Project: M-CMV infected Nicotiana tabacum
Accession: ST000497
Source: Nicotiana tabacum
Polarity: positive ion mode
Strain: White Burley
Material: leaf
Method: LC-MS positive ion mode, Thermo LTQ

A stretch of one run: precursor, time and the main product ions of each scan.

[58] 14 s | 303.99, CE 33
111.12 [31]  199.07 [244]  285.31 [31]  286.13 [88]  286.82 [999]

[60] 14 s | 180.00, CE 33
123.04 [51]  131.98 [129]  133.00 [546]  134.01 [416]  135.03 [143]  147.02 [33]  150.94 [48]  152.10 [31]  160.96 [148]  161.98 [149]  162.99 [999]  180.02 [26]

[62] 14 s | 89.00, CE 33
60.76 [198]  70.99 [6]  88.88 [999]

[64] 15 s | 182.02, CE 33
133.00 [452]  134.08 [999]  134.99 [387]  135.99 [59]  162.09 [29]  163.09 [64]  163.98 [250]  165.15 [44]

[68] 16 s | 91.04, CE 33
60.98 [7]  61.97 [15]  63.04 [10]  72.80 [167]  74.98 [5]  90.86 [999]

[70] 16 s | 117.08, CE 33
55.97 [30]  58.99 [31]  60.07 [37]  60.90 [512]  69.09 [21]  69.96 [85]  70.93 [36]  71.96 [83]  73.80 [85]  74.95 [41]  82.91 [21]  83.77 [999]  84.92 [218]  85.93 [21]  86.85 [35]  87.95 [116]  88.88 [88]  97.94 [162]  98.95 [578]  99.96 [145]  117.14 [839]

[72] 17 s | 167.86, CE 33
106.96 [28]  121.04 [392]  122.07 [204]  123.04 [90]  124.06 [22]  125.06 [26]  131.12 [29]  132.06 [21]  134.93 [61]  136.05 [26]  138.99 [119]  140.01 [135]  149.00 [507]  149.84 [999]  151.00 [541]  167.99 [56]

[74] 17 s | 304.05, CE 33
111.07 [25]  199.13 [204]  285.60 [68]  286.97 [999]

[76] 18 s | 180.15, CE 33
123.02 [53]  132.08 [83]  133.04 [661]  134.06 [790]  135.07 [210]  146.86 [25]  150.99 [42]  160.91 [79]  161.90 [127]  163.02 [999]  180.10 [35]

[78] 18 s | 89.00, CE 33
60.90 [197]  70.96 [6]  88.88 [999]

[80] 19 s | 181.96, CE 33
133.02 [538]  134.08 [999]  135.05 [430]  135.99 [45]  160.92 [26]  162.04 [37]  163.14 [78]  164.02 [241]  165.10 [39]

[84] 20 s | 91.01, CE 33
60.79 [17]  61.93 [28]  72.43 [18]  73.03 [166]  74.00 [6]  74.91 [6]  90.78 [999]

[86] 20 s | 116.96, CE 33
55.87 [25]  57.15 [21]  59.97 [33]  60.83 [508]  69.06 [21]  70.04 [52]  70.92 [40]  71.94 [72]  73.11 [45]  73.91 [112]  74.89 [112]  83.82 [999]  84.85 [181]  86.83 [40]  87.89 [167]  89.00 [106]  97.95 [178]  98.86 [581]  99.81 [179]  107.10 [25]  117.02 [855]

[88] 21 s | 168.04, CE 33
107.07 [23]  120.89 [266]  121.99 [239]  122.94 [73]  124.93 [38]  129.89 [20]  134.93 [21]  139.05 [91]  140.10 [104]  149.13 [396]  149.92 [999]  151.03 [586]  167.91 [51]

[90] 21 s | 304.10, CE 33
199.16 [177]  286.83 [999]

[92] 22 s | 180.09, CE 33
122.83 [42]  131.93 [97]  132.99 [631]  133.97 [719]  135.01 [196]  147.04 [32]  150.98 [56]  152.13 [31]  161.07 [115]  162.12 [153]  163.07 [999]  180.01 [27]

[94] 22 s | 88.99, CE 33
60.82 [214]  88.95 [999]

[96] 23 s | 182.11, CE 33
104.92 [26]  133.08 [481]  134.09 [999]  135.03 [413]  136.09 [65]  162.00 [30]  162.98 [65]  163.87 [208]  165.09 [55]

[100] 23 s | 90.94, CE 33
60.93 [18]  61.84 [24]  72.92 [160]  90.86 [999]

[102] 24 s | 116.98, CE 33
55.96 [23]  60.08 [45]  60.85 [394]  69.85 [57]  70.74 [29]  71.85 [54]  72.88 [23]  73.93 [100]  74.91 [48]  83.85 [999]  84.91 [192]  87.93 [106]  88.93 [61]  97.96 [143]  98.91 [371]  99.95 [91]  117.07 [805]

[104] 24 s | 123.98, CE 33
67.91 [60]  94.98 [28]  106.00 [34]  106.94 [999]  123.83 [434]

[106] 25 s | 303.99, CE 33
111.03 [20]  199.13 [197]  285.96 [95]  286.85 [999]

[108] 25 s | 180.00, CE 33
122.96 [65]  131.85 [126]  132.89 [617]  134.02 [468]  134.95 [153]  146.90 [39]  151.07 [61]  152.04 [30]  161.04 [147]  161.99 [168]  163.08 [999]  180.12 [32]

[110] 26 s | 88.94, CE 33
60.84 [203]  70.97 [8]  88.92 [999]

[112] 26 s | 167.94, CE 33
84.88 [21]  107.05 [21]  120.86 [318]  121.95 [203]  123.04 [45]  129.97 [28]  131.99 [39]  134.94 [35]  138.98 [123]  140.01 [104]  148.99 [320]  149.94 [999]  151.14 [556]  167.86 [32]

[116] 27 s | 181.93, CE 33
133.02 [499]  133.96 [999]  134.97 [422]  136.01 [54]  160.94 [22]  162.13 [41]  163.17 [78]  163.90 [197]  165.01 [36]

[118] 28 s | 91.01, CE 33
60.91 [9]  61.85 [19]  72.96 [169]  90.84 [999]

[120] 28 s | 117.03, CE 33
56.89 [20]  58.92 [30]  60.36 [52]  60.96 [392]  68.90 [34]  69.96 [90]  70.94 [52]  71.95 [108]  73.01 [25]  74.01 [96]  75.00 [61]  83.90 [999]  85.04 [203]  86.73 [27]  88.02 [134]  88.90 [69]  97.95 [160]  98.78 [527]  99.84 [177]  116.96 [588]

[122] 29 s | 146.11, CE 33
57.91 [32]  71.91 [474]  75.01 [262]  111.94 [139]  127.07 [27]  129.10 [999]  146.10 [49]

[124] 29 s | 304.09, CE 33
199.04 [178]  285.42 [22]  286.87 [999]

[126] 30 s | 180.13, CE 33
122.95 [35]  131.98 [102]  133.05 [786]  134.04 [999]  135.05 [184]  146.87 [36]  150.77 [26]  160.98 [125]  161.99 [136]  162.93 [936]  180.21 [30]

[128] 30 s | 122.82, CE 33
78.86 [76]  80.84 [18]  93.88 [21]  95.05 [60]  103.10 [21]  104.85 [899]  105.96 [32]  112.06 [24]  122.93 [999]

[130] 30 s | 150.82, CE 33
122.01 [29]  122.96 [175]  131.98 [132]  132.97 [999]  150.94 [121]

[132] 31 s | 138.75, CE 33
68.93 [159]  80.92 [23]  82.99 [60]  92.90 [103]  93.90 [30]  94.98 [103]  96.88 [37]  108.98 [29]  109.95 [52]  111.03 [79]  120.34 [430]  120.96 [999]  122.08 [36]  129.68 [152]  139.09 [440]

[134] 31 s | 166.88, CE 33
120.97 [45]  134.84 [57]  139.06 [30]  148.80 [999]  166.78 [72]

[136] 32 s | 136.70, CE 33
80.96 [86]  89.83 [85]  90.75 [62]  92.80 [508]  94.93 [91]  100.08 [25]  103.95 [51]  106.95 [33]  107.96 [116]  108.88 [188]  115.85 [35]  117.19 [84]  117.91 [772]  118.90 [286]  136.90 [999]

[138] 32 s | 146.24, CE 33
57.95 [33]  71.90 [439]  74.85 [222]  112.08 [130]  114.97 [37]  129.00 [999]  146.06 [62]

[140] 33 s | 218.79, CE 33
200.89 [999]  218.77 [534]

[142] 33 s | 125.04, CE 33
68.74 [26]  81.02 [36]  81.97 [28]  82.91 [21]  84.90 [118]  92.89 [71]  96.13 [32]  97.08 [49]  98.03 [48]  98.87 [24]  102.51 [29]  106.13 [129]  106.79 [999]  115.55 [26]  124.89 [966]

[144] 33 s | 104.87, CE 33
86.91 [999]  104.89 [332]

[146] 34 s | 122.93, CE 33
104.84 [999]  122.85 [43]

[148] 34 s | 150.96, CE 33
132.72 [999]  150.84 [91]

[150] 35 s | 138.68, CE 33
68.87 [139]  80.94 [40]  82.86 [62]  92.88 [325]  93.95 [37]  94.91 [140]  96.05 [30]  96.94 [38]  100.98 [33]  109.00 [49]  110.12 [48]  110.84 [69]  119.73 [248]  120.84 [999]  121.88 [26]  126.91 [31]  129.49 [220]

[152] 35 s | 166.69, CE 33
120.93 [62]  123.05 [44]  135.00 [111]  139.09 [53]  148.72 [999]  166.96 [66]

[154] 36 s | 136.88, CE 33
56.87 [38]  80.90 [77]  88.97 [44]  89.88 [80]  90.95 [38]  92.92 [343]  94.47 [110]  95.18 [43]  96.12 [22]  100.04 [27]  103.93 [27]  107.84 [71]  109.05 [99]  117.89 [999]  118.86 [647]  136.95 [690]

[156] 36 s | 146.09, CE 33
57.97 [37]  71.94 [461]  74.90 [240]  112.00 [128]  114.75 [20]  129.02 [999]  146.11 [54]

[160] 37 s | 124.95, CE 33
105.86 [59]  106.77 [265]  124.83 [999]

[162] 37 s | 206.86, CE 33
122.80 [999]

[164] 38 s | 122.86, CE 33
104.93 [14]  122.78 [999]

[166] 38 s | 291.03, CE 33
206.93 [999]

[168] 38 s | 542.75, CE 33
290.82 [174]  374.74 [65]  458.60 [999]
